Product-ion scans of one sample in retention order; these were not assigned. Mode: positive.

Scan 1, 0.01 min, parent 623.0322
269.937; 5% / 287.947; 5% /
289.941; 8% / 290.925; 4% /
291.940; 4% / 311.947; 4% /
329.958; 4% / 331.954; 12% /
333.952; 4% / 351.959; 10% /
353.955; 6% / 373.965; 4% /
391.968; 4% / 393.971; 25% /
395.966; 3% / 413.978; 13% /
415.973; 15% / 455.986; 22% /
457.983; 7% / 475.994; 23% /
477.989; 39% / 478.986; 5% /
540.006; 100% / 541.008; 12% /
558.016; 33% / 623.032; 95%

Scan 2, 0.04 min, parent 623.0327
269.939; 5% / 287.947; 4% /
289.942; 7% / 290.924; 4% /
291.936; 5% / 311.945; 4% /
329.959; 4% / 331.953; 13% /
333.948; 5% / 349.962; 4% /
351.958; 9% / 353.957; 6% /
373.966; 5% / 391.975; 3% /
393.970; 24% / 395.964; 4% /
413.977; 15% / 415.971; 17% /
455.984; 20% / 457.983; 8% /
475.994; 24% / 477.989; 40% /
478.983; 5% / 540.006; 100% /
541.010; 13% / 558.015; 32% /
559.021; 4% / 623.032; 95%

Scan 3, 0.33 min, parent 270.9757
104.990; 14% / 134.027; 5% /
135.003; 100% / 136.002; 6% /
137.014; 6% / 137.050; 8% /
203.051; 13% / 225.033; 8%

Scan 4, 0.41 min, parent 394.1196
104.108; 40% / 115.043; 8% /
137.047; 11% / 146.978; 32% /
149.023; 11% / 150.976; 7% /
174.013; 14% / 176.067; 21% /
176.998; 9% / 178.945; 8% /
184.961; 7% / 185.956; 7% /
189.075; 8% / 191.074; 7% /
192.038; 11% / 193.010; 11% /
210.055; 8% / 211.053; 21% /
213.996; 8% / 221.020; 43% /
257.024; 7% / 260.018; 6% /
280.091; 19% / 291.024; 15% /
319.060; 18% / 335.051; 100% /
336.049; 18% / 337.068; 9%

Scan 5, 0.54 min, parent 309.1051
95.089; 6% / 118.063; 4% /
120.081; 100% / 121.069; 8% /
121.083; 8% / 128.102; 4% /
130.046; 5% / 131.049; 5% /
136.082; 10% / 140.006; 4% /
143.119; 4% / 152.051; 6% /
166.017; 7% / 166.047; 56% /
166.088; 16% / 168.071; 4% /
169.051; 7% / 174.029; 6% /
180.049; 6% / 182.081; 5% /
184.000; 5% / 184.047; 6% /
194.118; 4% / 194.923; 4% /
198.084; 9% / 204.048; 4% /
214.100; 5% / 218.025; 4%

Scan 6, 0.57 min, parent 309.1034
103.048; 6% / 110.065; 8% /
120.045; 7% / 120.081; 100% /
121.085; 22% / 123.041; 7% /
130.048; 10% / 131.050; 8% /
136.079; 14% / 152.091; 8% /
156.019; 6% / 158.091; 8% /
164.052; 7% / 165.058; 9% /
166.013; 7% / 166.048; 98% /
166.086; 26% / 167.046; 13% /
167.082; 6% / 168.061; 9% /
175.122; 6% / 177.016; 9% /
178.947; 6% / 180.090; 6% /
182.074; 5% / 184.063; 9% /
225.128; 13% / 226.116; 7%

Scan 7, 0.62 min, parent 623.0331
177.012; 7% / 248.982; 5% /
269.940; 5% / 280.090; 8% /
289.943; 11% / 290.929; 5% /
291.938; 6% / 329.957; 8% /
331.951; 13% / 351.960; 13% /
352.935; 5% / 373.968; 5% /
391.970; 6% / 393.972; 17% /
395.963; 7% / 413.972; 16% /
415.974; 15% / 416.954; 5% /
455.984; 20% / 457.987; 7% /
475.994; 23% / 477.912; 5% /
477.989; 45% / 478.978; 5% /
540.005; 100% / 541.005; 15% /
558.017; 36% / 623.031; 92%

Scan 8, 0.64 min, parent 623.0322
104.109; 4% / 125.991; 5% /
280.094; 5% / 287.951; 6% /
289.950; 8% / 290.928; 5% /
309.955; 5% / 329.956; 6% /
331.955; 12% / 333.941; 5% /
349.965; 4% / 351.959; 9% /
353.950; 5% / 373.957; 5% /
391.976; 5% / 393.967; 22% /
411.984; 5% / 413.978; 15% /
415.970; 13% / 455.990; 18% /
457.974; 7% / 475.994; 21% /
477.989; 40% / 478.983; 5% /
540.007; 100% / 541.005; 12% /
558.017; 31% / 623.036; 82%

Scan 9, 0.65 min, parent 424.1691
104.103; 31% / 105.108; 8% /
125.000; 7% / 127.039; 7% /
129.055; 29% / 146.984; 23% /
159.024; 16% / 161.006; 7% /
165.052; 7% / 169.979; 8% /
177.015; 15% / 184.073; 11% /
187.097; 49% / 188.103; 8% /
220.078; 7% / 221.018; 20% /
241.105; 34% / 242.102; 19% /
244.079; 8% / 245.057; 8% /
280.096; 11% / 289.049; 11% /
296.056; 8% / 333.070; 9% /
363.086; 7% / 365.029; 15% /
365.097; 100% / 366.108; 11%

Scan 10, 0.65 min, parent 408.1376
101.062; 6% / 104.105; 34% /
105.108; 10% / 129.053; 13% /
136.068; 6% / 146.982; 30% /
159.020; 7% / 171.050; 6% /
173.077; 6% / 176.989; 11% /
177.016; 16% / 184.039; 10% /
184.075; 26% / 198.967; 6% /
203.093; 28% / 204.094; 8% /
215.042; 6% / 221.013; 6% /
221.027; 8% / 225.069; 52% /
227.087; 8% / 227.993; 6% /
280.097; 12% / 305.037; 11% /
347.085; 16% / 349.064; 100% /
350.077; 14% / 351.075; 24%

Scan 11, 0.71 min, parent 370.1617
104.107; 19% / 124.984; 5% /
125.002; 11% / 136.069; 12% /
138.058; 10% / 147.119; 5% /
165.061; 9% / 173.078; 5% /
176.973; 7% / 177.010; 8% /
178.060; 6% / 180.067; 8% /
184.021; 6% / 184.071; 100% /
189.091; 5% / 201.980; 5% /
222.069; 6% / 228.077; 4% /
230.149; 5% / 236.038; 9% /
238.059; 6% / 238.102; 5% /
242.105; 6% / 249.110; 4% /
260.066; 5% / 270.097; 7% /
308.164; 5% / 352.162; 6%

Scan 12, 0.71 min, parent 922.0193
104.110; 6% / 185.951; 3% /
187.049; 3% / 192.986; 3% /
220.070; 4% / 242.010; 3% /
262.057; 2% / 276.002; 2% /
280.087; 15% / 296.069; 3% /
331.035; 4% / 333.069; 2% /
347.006; 3% / 349.039; 5% /
365.092; 2% / 365.112; 4% /
413.964; 3% / 431.220; 2% /
485.061; 6% / 538.142; 2% /
789.987; 3% / 922.011; 100%

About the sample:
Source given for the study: animalia
Instrument: maXis
Preparation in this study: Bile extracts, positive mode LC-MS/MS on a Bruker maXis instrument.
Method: positive mode LC-MS/MS, maXis
Material: bile
Title: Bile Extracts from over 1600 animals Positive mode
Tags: Bile Acids, Animals, Bile Salts
